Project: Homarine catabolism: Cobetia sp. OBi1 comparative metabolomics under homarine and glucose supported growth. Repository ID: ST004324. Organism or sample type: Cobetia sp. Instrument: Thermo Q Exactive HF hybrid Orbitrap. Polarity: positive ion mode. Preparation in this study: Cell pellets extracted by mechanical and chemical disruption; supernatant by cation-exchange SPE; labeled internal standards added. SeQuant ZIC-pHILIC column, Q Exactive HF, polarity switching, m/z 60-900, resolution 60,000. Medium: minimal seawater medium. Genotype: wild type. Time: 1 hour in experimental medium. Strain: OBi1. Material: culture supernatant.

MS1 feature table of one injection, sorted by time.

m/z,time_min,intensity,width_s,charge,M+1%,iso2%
142.948,19.96,1.7e4,20,-,-,-
250.051,20.08,2.2e4,126,-,-,-
274.944,20.08,1.8e4,133,-,-,-
142.055,20.08,1.7e4,26,-,-,-
100.088,20.10,1.5e5,20,-,-,-
198.009,20.10,2.1e4,272,-,-,-
138.055,20.13,1.3e5,7,-,-,-
111.040,20.14,3.8e4,39,-,-,-
84.064,20.18,1.1e5,62,-,-,-
107.061,20.18,2.8e4,24,-,-,-
399.028,20.18,2.2e4,40,-,-,-
112.062,20.19,1.5e5,18,-,-,-
96.056,20.19,7.3e4,12,-,-,-
85.052,20.19,2.7e4,19,-,-,-
159.023,20.19,2.1e4,14,-,-,-
113.046,20.19,2.1e4,15,-,-,-
148.112,20.19,1.9e4,22,-,-,-
118.087,20.21,1.4e5,7,-,-,-
120.056,20.21,3.8e4,12,-,-,-
136.062,20.21,2.2e4,29,-,-,-
86.097,20.21,2.1e4,12,-,-,-
95.050,20.22,1.4e5,15,-,-,-
272.143,20.22,8.1e4,35,-,-,-
82.014,20.22,4.9e4,338,-,-,-
97.065,20.24,1.9e4,234,-,-,-
70.041,20.24,1.8e4,24,-,-,-
94.046,20.25,8.4e4,109,-,-,-
244.191,20.25,3.2e4,128,-,-,-
277.924,20.25,1.8e4,37,-,-,-
162.009,20.25,1.8e4,76,-,-,-
95.050,20.27,1.5e5,7,-,-,-
375.938,20.27,4.4e4,297,-,-,-
234.918,20.27,4.2e4,186,-,-,-
61.068,20.27,1.8e4,61,-,-,-
216.095,20.29,3.6e4,45,-,-,-
415.212,20.29,2.0e4,40,-,-,-
128.071,20.29,2.0e4,16,-,-,-
75.101,20.30,1.2e5,62,-,-,-
219.048,20.30,2.4e4,251,-,-,-
166.047,20.32,3.1e4,111,-,-,-
175.054,20.32,2.6e4,87,-,-,-
452.882,20.32,2.5e4,71,-,-,-
252.046,20.32,2.1e4,114,-,-,-
97.051,20.32,2.0e4,23,-,-,-
183.029,20.32,1.9e4,93,-,-,-
122.060,20.33,1.7e4,41,-,-,-
74.061,20.35,1.4e5,138,-,-,-
334.090,20.35,3.4e4,148,-,-,-
156.139,20.35,2.3e4,22,-,-,-
98.995,20.35,2.1e4,82,-,-,-
142.948,20.35,1.9e4,33,-,-,-
100.040,20.35,1.8e4,147,-,-,-
142.087,20.35,1.8e4,79,-,-,-
170.926,20.35,1.8e4,55,-,-,-
211.952,20.36,2.7e4,154,-,-,-
224.100,20.38,2.4e4,71,-,-,-
95.050,20.39,1.5e5,5,-,-,-
413.885,20.39,1.8e4,134,-,-,-
100.088,20.41,1.6e5,14,-,-,-
316.045,20.41,1.9e4,42,-,-,-
188.128,20.43,2.3e4,38,-,-,-
129.103,20.43,1.9e4,50,-,-,-
229.200,20.44,3.3e4,408,-,-,-
418.894,20.44,3.0e4,60,-,-,-
130.933,20.49,2.2e4,92,-,-,-
102.014,20.49,1.7e4,38,-,-,-
352.260,20.52,1.9e4,62,-,-,-
126.078,20.52,1.9e4,39,-,-,-
144.081,20.55,2.1e4,15,-,-,-
67.042,20.55,1.9e4,35,-,-,-
93.041,20.55,1.8e4,63,-,-,-
137.981,20.57,1.7e4,19,-,-,-
411.990,20.60,2.3e4,57,-,-,-
136.076,20.61,1.9e4,16,-,-,-
75.056,20.63,1.2e5,30,-,-,-
164.137,20.64,1.8e4,78,-,-,-
256.264,20.66,1.7e4,18,-,-,-
234.186,20.68,1.8e4,87,-,-,-
60.067,20.71,3.6e4,5,-,-,-
233.968,20.71,2.2e4,34,-,-,-
119.082,20.71,2.0e4,48,-,-,-
96.958,20.72,9.7e4,293,-,-,-
184.920,20.72,1.8e4,32,-,-,-
95.086,20.74,3.2e4,118,-,-,-
139.076,20.74,1.8e4,17,-,-,-
213.160,20.74,1.7e4,27,-,-,-
151.097,20.75,1.8e4,37,-,-,-
437.900,20.75,1.7e4,8,-,-,-
60.067,20.77,3.5e4,8,-,-,-
109.102,20.77,2.0e4,223,-,-,-
75.056,20.79,1.2e5,5,-,-,-
74.061,20.80,1.4e5,16,-,-,-
120.973,20.80,1.4e5,251,-,-,-
124.076,20.80,1.8e4,67,-,-,-
197.017,20.82,6.8e4,248,-,-,-
154.948,20.82,2.3e4,90,-,-,-
370.983,20.82,2.0e4,78,-,-,-
247.984,20.82,1.9e4,119,-,-,-
101.035,20.82,1.9e4,27,-,-,-
128.071,20.82,1.9e4,85,-,-,-
300.905,20.86,1.8e4,13,-,-,-
303.903,20.90,1.9e4,39,-,-,-
432.239,20.90,1.8e4,121,-,-,-
60.067,20.91,3.6e4,4,-,-,-
211.170,20.91,1.8e4,26,-,-,-
257.968,20.93,2.3e4,121,-,-,-
74.061,20.94,1.3e5,8,-,-,-
101.072,20.94,1.2e5,42,-,-,-
167.068,20.94,1.8e4,19,-,-,-
221.024,20.96,2.5e4,103,-,-,-
217.008,20.96,1.8e4,62,-,-,-
118.087,20.97,1.6e5,47,-,-,-
196.108,20.97,3.9e4,5,-,-,-
85.052,20.97,2.4e4,10,-,-,-
273.127,20.97,2.2e4,146,-,-,-
308.886,20.97,2.2e4,75,-,-,-
107.061,20.99,1.8e4,31,-,-,-
297.961,21.00,6.7e4,203,-,-,-
60.067,21.00,3.1e4,6,-,-,-
77.039,21.00,2.2e4,51,-,-,-
113.060,21.00,1.7e4,10,-,-,-
100.088,21.02,1.6e5,8,-,-,-
124.004,21.02,3.2e4,65,-,-,-
197.972,21.02,1.8e4,68,-,-,-
148.112,21.02,1.8e4,22,-,-,-
86.061,21.04,1.1e5,138,-,-,-
60.067,21.05,3.7e4,6,-,-,-
129.103,21.05,1.8e4,83,-,-,-
136.076,21.05,1.8e4,74,-,-,-
155.982,21.07,5.0e4,189,-,-,-
340.916,21.07,2.0e4,174,-,-,-
222.966,21.08,2.2e4,37,-,-,-
74.061,21.10,1.6e5,18,-,-,-
181.939,21.13,3.0e4,30,-,-,-
473.265,21.13,2.0e4,63,-,-,-
155.107,21.15,1.8e4,19,-,-,-
75.101,21.16,1.2e5,12,-,-,-
60.067,21.16,3.9e4,17,-,-,-
98.995,21.18,1.7e4,64,-,-,-
95.050,21.21,1.5e5,38,-,-,-
122.970,21.21,2.6e4,87,-,-,-
216.980,21.21,2.2e4,39,-,-,-
223.946,21.22,2.1e4,146,-,-,-
343.896,21.22,2.0e4,136,-,-,-
165.068,21.24,1.3e5,470,-,-,-
375.117,21.24,2.6e4,86,-,-,-
174.113,21.25,1.8e4,48,-,-,-
221.017,21.29,5.7e4,152,-,-,-
292.909,21.30,2.9e4,132,-,-,-
237.001,21.36,3.5e4,150,-,-,-
275.941,21.36,1.8e4,98,-,-,-
180.964,21.41,2.1e4,121,-,-,-
284.928,21.43,1.8e4,98,-,-,-
492.324,21.44,2.1e4,80,-,-,-
122.060,21.44,1.7e4,12,-,-,-
95.050,21.46,1.4e5,10,1,11,-
188.942,21.46,3.5e4,51,-,-,-
101.072,21.47,1.3e5,8,-,-,-
75.056,21.47,1.2e5,49,-,-,-
195.975,21.47,8.8e4,199,-,-,-
103.087,21.47,5.9e4,7,-,-,-
163.033,21.47,5.8e4,318,-,-,-
143.049,21.47,4.6e4,231,-,-,-
219.990,21.47,3.9e4,195,-,-,-
101.985,21.47,2.3e4,28,-,-,-
198.001,21.52,7.7e4,153,-,-,-
304.937,21.52,5.5e4,174,-,-,-
220.920,21.52,5.2e4,176,-,-,-
170.926,21.52,2.0e4,69,-,-,-
230.065,21.52,1.9e4,79,-,-,-
415.212,21.52,1.8e4,61,-,-,-
284.988,21.52,1.7e4,27,-,-,-
171.960,21.54,4.8e4,157,-,-,-
78.956,21.54,4.0e4,460,-,-,-
120.024,21.54,3.7e4,75,-,-,-
161.999,21.54,3.5e4,58,-,-,-
359.923,21.54,2.6e4,116,-,-,-
244.935,21.54,2.6e4,34,-,-,-
378.902,21.54,2.5e4,10,-,-,-
182.024,21.54,2.5e4,81,-,-,-
362.898,21.54,2.1e4,54,-,-,-
167.107,21.54,2.0e4,91,-,-,-
438.842,21.54,1.9e4,4,-,-,-
177.977,21.54,1.8e4,82,-,-,-
145.986,21.54,1.8e4,72,-,-,-
136.950,21.55,8.3e4,192,-,-,-
60.067,21.55,3.2e4,15,-,-,-
179.011,21.58,3.2e4,106,-,-,-
71.050,21.58,2.1e4,160,-,-,-
187.945,21.60,2.9e4,99,-,-,-
260.998,21.60,2.0e4,110,-,-,-
128.107,21.60,2.0e4,23,-,-,-
143.011,21.61,3.9e4,343,-,-,-
260.002,21.61,1.8e4,29,-,-,-
317.079,21.65,2.1e4,49,-,-,-
346.983,21.65,1.8e4,32,-,-,-
142.948,21.65,1.7e4,75,-,-,-
103.087,21.66,9.2e4,4,-,-,-
119.082,21.66,5.3e4,7,-,-,-
101.072,21.68,1.4e5,7,-,-,-
